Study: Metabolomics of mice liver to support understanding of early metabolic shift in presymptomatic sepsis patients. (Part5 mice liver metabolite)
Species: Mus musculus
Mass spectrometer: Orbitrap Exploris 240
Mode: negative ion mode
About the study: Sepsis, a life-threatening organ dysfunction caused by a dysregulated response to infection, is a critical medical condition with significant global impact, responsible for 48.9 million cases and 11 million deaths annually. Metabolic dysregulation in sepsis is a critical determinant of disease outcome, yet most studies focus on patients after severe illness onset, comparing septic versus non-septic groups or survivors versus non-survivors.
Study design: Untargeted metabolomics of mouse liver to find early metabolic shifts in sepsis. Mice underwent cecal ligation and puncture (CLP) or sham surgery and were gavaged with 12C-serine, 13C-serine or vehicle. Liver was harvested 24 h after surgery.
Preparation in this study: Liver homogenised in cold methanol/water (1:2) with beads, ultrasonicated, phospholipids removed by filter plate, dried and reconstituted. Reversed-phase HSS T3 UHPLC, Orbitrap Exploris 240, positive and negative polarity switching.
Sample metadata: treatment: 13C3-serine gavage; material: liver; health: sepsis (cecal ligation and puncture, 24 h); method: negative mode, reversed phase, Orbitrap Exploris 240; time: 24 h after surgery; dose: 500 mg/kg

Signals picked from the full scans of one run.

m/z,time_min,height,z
547.142,5.57,1.0e6,1
299.973,5.57,9.4e5,1
381.155,5.57,8.7e5,1
445.120,5.57,7.3e5,1
289.945,5.57,6.4e5,1
419.047,5.57,6.3e5,-
384.078,5.57,6.1e5,1
418.039,5.57,5.4e5,-
265.004,5.57,5.1e5,1
713.224,5.57,4.2e5,1
345.178,5.57,4.1e5,-
351.005,5.57,4.1e5,1
459.171,5.58,4.8e5,1
247.112,5.59,2.4e6,1
308.994,5.59,1.3e6,-
511.109,5.59,5.7e5,-
542.061,5.59,4.1e5,-
145.931,5.60,1.4e6,-
135.902,5.61,8.5e5,1
286.177,5.61,6.5e5,1
235.926,5.62,1.1e6,-
258.146,5.62,4.6e5,1
304.097,5.63,2.1e6,1
201.124,5.63,6.5e5,1
293.114,5.65,6.8e5,1
279.135,5.67,1.0e6,1
68.996,5.68,9.9e5,-
217.119,5.69,3.0e6,1
246.098,5.71,4.1e5,1
244.130,5.73,2.1e6,1
215.869,5.73,4.6e5,-
125.873,5.73,4.6e5,-
225.897,5.75,8.0e5,1
279.135,5.77,4.7e5,-
218.103,5.79,1.3e7,1
437.214,5.79,3.4e6,1
332.096,5.79,3.2e6,1
258.146,5.79,1.8e6,1
306.992,5.79,1.4e6,-
490.126,5.79,8.7e5,1
271.015,5.79,8.0e5,-
88.040,5.79,6.6e5,-
342.968,5.79,6.0e5,-
259.130,5.79,5.7e5,1
343.976,5.79,5.4e5,1
308.988,5.79,4.2e5,-
235.109,5.80,9.5e5,1
308.000,5.80,5.8e5,1
247.112,5.81,5.4e5,1
187.109,5.83,1.2e6,1
221.093,5.85,1.2e6,1
245.114,5.85,4.5e5,1
68.996,5.86,1.3e6,-
346.047,5.86,1.1e6,1
325.989,5.86,4.9e5,-
201.124,5.87,7.1e6,1
336.018,5.87,9.3e5,1
231.135,5.89,4.5e6,1
320.023,5.89,4.9e5,-
330.052,5.89,4.9e5,-
215.868,5.92,4.1e5,-
172.991,5.95,2.6e6,1
374.078,5.95,5.1e5,1
374.172,5.95,4.7e5,1
364.049,5.95,4.1e5,-
229.156,5.96,3.7e6,1
259.130,5.98,5.9e6,1
407.157,6.00,4.3e5,1
245.114,6.01,2.6e6,1
227.104,6.01,2.2e6,1
300.193,6.02,5.8e5,1
843.495,6.03,4.3e5,1
227.140,6.03,4.1e5,1
233.096,6.06,1.4e6,1
293.151,6.06,1.1e6,1
251.104,6.07,2.5e6,1
278.115,6.09,1.8e6,1
292.130,6.11,7.1e5,1
330.204,6.11,5.4e5,1
221.093,6.12,7.0e5,1
261.128,6.14,2.9e6,1
394.198,6.14,1.3e6,1
686.908,6.14,1.3e6,2
406.050,6.14,4.1e5,1
229.156,6.16,7.4e6,1
293.151,6.16,1.5e6,1
459.319,6.16,6.6e5,1
203.082,6.16,4.8e5,-
68.996,6.17,1.4e6,-
374.078,6.17,5.2e5,1
235.109,6.19,4.1e6,1
190.054,6.19,2.4e6,1
265.119,6.20,3.6e6,1
380.031,6.20,5.5e5,1
454.267,6.22,4.9e5,1
261.128,6.25,1.4e6,1
293.114,6.26,2.3e6,1
279.099,6.28,6.6e5,1
261.088,6.28,4.5e5,-
416.165,6.29,6.1e5,1
302.172,6.29,5.6e5,1
273.146,6.30,5.6e5,1
532.336,6.30,4.5e5,-
229.156,6.32,2.6e7,1
459.319,6.32,4.9e6,1
374.078,6.32,2.5e6,1
558.236,6.32,1.4e6,1
364.049,6.32,1.2e6,1
548.208,6.32,8.3e5,1
742.394,6.32,6.0e5,1
329.081,6.32,5.2e5,1
293.151,6.33,5.7e5,1
145.931,6.36,7.6e5,-
676.325,6.36,4.8e5,2
263.140,6.38,1.4e6,1
304.130,6.41,7.0e5,1
261.128,6.42,1.1e6,1
178.051,6.45,2.1e6,1
293.151,6.45,2.0e6,1
180.058,6.45,1.0e6,1
232.119,6.46,2.4e6,1
68.996,6.46,1.6e6,-
146.082,6.46,1.2e6,1
330.204,6.47,2.2e6,1
444.197,6.47,6.6e5,1
243.171,6.48,5.0e6,1
388.094,6.48,5.3e5,-
357.214,6.48,4.2e5,-
505.307,6.49,6.3e5,-
261.128,6.50,6.5e6,1
760.400,6.50,1.1e6,2
523.263,6.50,1.1e6,1
406.050,6.50,7.7e5,-
582.276,6.50,5.5e5,1
375.121,6.50,5.1e5,-
525.276,6.51,1.5e6,1
626.389,6.51,4.9e5,1
263.140,6.52,1.7e7,1
527.288,6.52,2.6e6,-
230.997,6.52,1.0e6,-
408.063,6.52,9.6e5,1
544.299,6.52,6.2e5,1
398.034,6.52,4.6e5,-
377.133,6.52,4.3e5,-
385.246,6.52,4.2e5,1
68.996,6.54,1.7e6,-
295.112,6.54,5.9e5,1
489.236,6.54,5.1e5,1
343.199,6.56,8.3e5,1
419.197,6.56,6.6e5,1
302.151,6.57,9.0e5,1
330.204,6.58,6.5e5,1
316.188,6.58,5.0e5,-
327.135,6.59,8.3e5,1
187.007,6.59,4.1e5,-
243.171,6.60,2.0e7,1
487.350,6.60,5.5e6,1
388.094,6.60,1.8e6,1
300.193,6.60,1.2e6,1
586.268,6.60,6.8e5,-
544.372,6.60,6.4e5,1
378.065,6.60,6.4e5,1
634.332,6.60,6.1e5,2
357.164,6.60,4.0e5,1
493.315,6.62,9.5e5,1
316.188,6.66,6.4e5,1
326.209,6.66,4.4e5,1
885.488,6.68,5.8e5,1
575.266,6.68,4.8e5,2
243.171,6.69,2.7e7,1
487.350,6.69,8.4e6,1
388.094,6.69,2.0e6,1
358.198,6.69,9.2e5,1
378.065,6.69,8.1e5,1
586.268,6.69,6.2e5,-
357.164,6.69,5.9e5,1
202.079,6.69,5.2e5,1
330.204,6.70,5.3e6,1
574.383,6.70,2.1e6,1
358.181,6.70,1.7e6,1
295.112,6.70,1.4e6,1
261.124,6.70,9.8e5,1
602.359,6.70,6.1e5,1
444.197,6.71,1.2e6,1
661.415,6.71,4.1e5,-
273.146,6.72,9.3e5,1
316.167,6.73,5.1e5,-
259.130,6.74,6.7e5,-
243.135,6.76,2.4e6,1
277.156,6.77,1.1e7,1
555.319,6.77,2.0e6,1
422.078,6.77,8.4e5,1
521.299,6.77,8.3e5,1
68.996,6.78,1.5e6,-
100.934,6.78,7.9e5,-
145.931,6.79,7.0e5,-
547.206,6.80,6.6e5,1
513.255,6.80,5.7e5,1
433.213,6.80,4.6e5,-
469.190,6.80,4.4e5,1
328.224,6.81,2.2e6,1
316.167,6.81,8.7e5,1
442.217,6.81,6.5e5,1
314.209,6.83,6.1e5,1
277.156,6.84,8.1e6,1
555.319,6.84,1.5e6,1
186.114,6.84,9.7e5,1
422.078,6.84,8.7e5,1
100.934,6.84,5.4e5,-
300.193,6.86,5.0e5,1
68.996,6.88,1.4e6,-
555.265,6.89,7.5e5,1
477.249,6.89,6.8e5,1
487.278,6.89,6.2e5,1
357.214,6.90,4.6e6,1
471.207,6.90,8.0e5,1
289.141,6.90,4.1e5,1
454.267,6.91,9.9e5,1
314.209,6.91,4.7e5,-
516.286,6.91,4.1e5,1
311.140,6.92,1.9e6,1
371.230,6.92,4.7e5,1
316.167,6.93,1.8e6,1
454.217,6.93,4.2e5,1
340.224,6.94,1.9e6,1
397.246,6.94,1.6e6,1
100.934,6.94,9.8e5,-
358.198,6.94,6.0e5,1
538.198,6.94,5.7e5,1
202.108,6.97,5.1e5,1
715.400,6.97,4.5e5,1
344.219,6.98,5.3e5,1
348.193,6.99,6.0e5,1
342.240,7.00,1.9e6,1
171.066,7.00,7.1e5,1
173.082,7.01,9.0e5,1
358.198,7.01,6.0e5,1
374.212,7.04,1.1e6,1
670.361,7.04,1.0e6,1
557.331,7.05,5.3e5,1
609.235,7.10,1.0e6,1
645.212,7.10,5.7e5,1
723.228,7.10,4.2e5,1
656.295,7.12,1.6e6,1
578.279,7.12,1.5e6,1
542.302,7.12,1.5e6,1
68.996,7.12,1.5e6,-
588.308,7.12,1.4e6,1
605.298,7.12,1.1e6,1
601.285,7.12,6.2e5,1
443.288,7.14,4.3e5,1
372.214,7.16,6.0e5,1
356.255,7.18,5.0e6,1
470.249,7.18,1.3e6,1
713.519,7.18,5.2e5,-
392.232,7.18,5.0e5,1
419.251,7.18,4.2e5,1
239.093,7.19,4.8e5,1
376.224,7.19,4.0e5,1
298.943,7.23,3.1e6,1
406.198,7.23,5.9e5,-
138.020,7.24,9.2e5,1
187.098,7.29,4.9e6,1
223.028,7.29,6.7e5,-
171.103,7.32,1.0e6,1
503.252,7.32,5.5e5,1
344.219,7.39,1.2e6,1
298.214,7.39,7.9e5,1
412.207,7.39,6.7e5,1
361.209,7.39,5.4e5,1
253.192,7.39,4.9e5,1
465.182,7.39,4.4e5,1
334.190,7.39,4.2e5,1
223.028,7.40,5.5e5,-
625.430,7.41,5.7e5,1
287.198,7.41,4.6e5,1
531.286,7.42,4.6e5,1
309.101,7.43,4.4e5,1
201.113,7.50,4.6e5,1
68.996,7.56,1.3e6,-
215.129,7.68,5.0e5,-
299.198,7.68,4.8e5,1
100.934,7.69,1.8e6,-
242.176,7.72,3.3e6,1
297.047,7.73,9.3e5,-
413.975,7.73,6.8e5,1
68.996,7.75,1.6e6,-
394.890,7.82,4.5e5,-
383.982,7.83,3.4e6,1
373.953,7.83,1.3e6,1
293.176,7.97,7.0e5,1
207.139,8.01,9.6e5,1
100.934,8.09,1.7e6,-
100.934,8.26,1.6e6,-
458.001,8.28,2.0e6,1
447.972,8.28,7.5e5,1
68.996,8.36,1.4e6,-
135.902,8.39,1.9e6,-
206.973,8.39,9.4e5,-
100.934,8.42,1.8e6,-
265.148,8.51,4.0e6,1
100.934,8.51,9.0e5,-
68.996,8.55,1.3e6,-
297.153,8.57,2.3e6,1
100.934,8.65,8.4e6,-
235.926,8.65,3.1e6,-
145.931,8.65,3.1e6,-
221.947,8.65,2.3e6,-
144.923,8.65,2.1e6,-
211.918,8.65,1.2e6,1
177.957,8.65,1.0e6,-
101.934,8.65,8.9e5,-
137.899,8.65,7.3e5,-
200.859,8.65,6.7e5,-
115.921,8.65,5.2e5,-
101.941,8.65,5.0e5,-
98.939,8.65,4.0e5,-
167.928,8.69,7.1e5,-
180.973,8.69,4.1e5,-
224.896,8.74,4.6e5,-
135.902,8.75,2.2e6,-
225.897,8.75,2.0e6,-
215.868,8.75,1.3e6,-
125.873,8.75,1.2e6,-
127.870,8.75,8.4e5,-
217.866,8.75,7.9e5,-
227.894,8.75,6.4e5,-
234.924,8.75,4.4e5,-
100.934,8.76,1.8e6,-
68.996,8.78,2.3e6,-
546.199,8.78,1.1e6,1
352.854,8.78,7.4e5,-
420.841,8.78,4.3e5,-
556.228,8.80,2.6e6,1
411.305,8.81,2.5e7,1
457.311,8.81,2.2e7,1
823.619,8.81,3.3e6,1
525.299,8.81,2.5e6,1
479.293,8.81,2.1e6,1
474.301,8.81,1.5e6,1
447.282,8.81,1.4e6,1
511.230,8.81,9.8e5,1
845.600,8.81,9.8e5,1
876.530,8.81,7.0e5,1
540.234,8.81,5.2e5,1
625.223,8.81,5.2e5,1
470.288,8.81,4.9e5,-
657.161,8.81,4.4e5,1
68.996,8.82,2.2e6,-
723.482,8.82,6.0e5,1
547.281,8.82,5.7e5,1
536.171,8.82,5.3e5,1
309.174,8.85,3.8e6,1
100.934,8.94,2.1e6,-
532.020,8.94,1.3e6,1
521.991,8.94,5.3e5,1
311.169,8.96,4.1e6,1
68.996,8.97,1.3e6,-
353.200,9.06,2.1e6,1
68.996,9.08,1.7e6,-
436.132,9.08,8.2e5,1
472.109,9.08,4.7e5,1
393.250,9.08,4.0e5,1
446.161,9.09,7.5e5,1
100.934,9.10,4.9e6,-
144.923,9.10,2.0e6,-
200.859,9.10,1.4e6,-
352.854,9.10,5.8e5,-
101.934,9.10,5.3e5,-
421.227,9.18,4.4e6,1
397.227,9.19,1.1e6,1
100.934,9.20,1.2e7,-
144.923,9.20,2.8e6,-
129.936,9.20,2.1e6,1
200.859,9.20,1.5e6,-
101.934,9.20,1.2e6,-
352.853,9.20,8.9e5,-
115.921,9.20,7.8e5,-
85.947,9.20,6.2e5,-
98.939,9.20,5.4e5,-
99.926,9.20,4.4e5,-
68.996,9.25,1.6e6,-
398.072,9.27,4.8e5,1
441.253,9.28,8.3e5,1
68.996,9.33,1.3e6,-
485.279,9.35,5.2e5,1
68.996,9.40,1.4e6,-
293.179,9.42,1.9e6,1
325.184,9.44,4.7e6,1
68.996,9.44,1.4e6,-
68.996,9.52,1.3e6,-
100.934,9.52,1.0e6,-
100.934,9.58,5.7e6,-
144.923,9.58,1.4e6,-
101.934,9.58,6.5e5,-
68.996,9.66,1.3e6,-
100.934,9.69,2.2e6,-
68.996,9.78,1.1e6,-
100.934,9.80,9.5e5,-
68.996,9.85,1.2e6,-
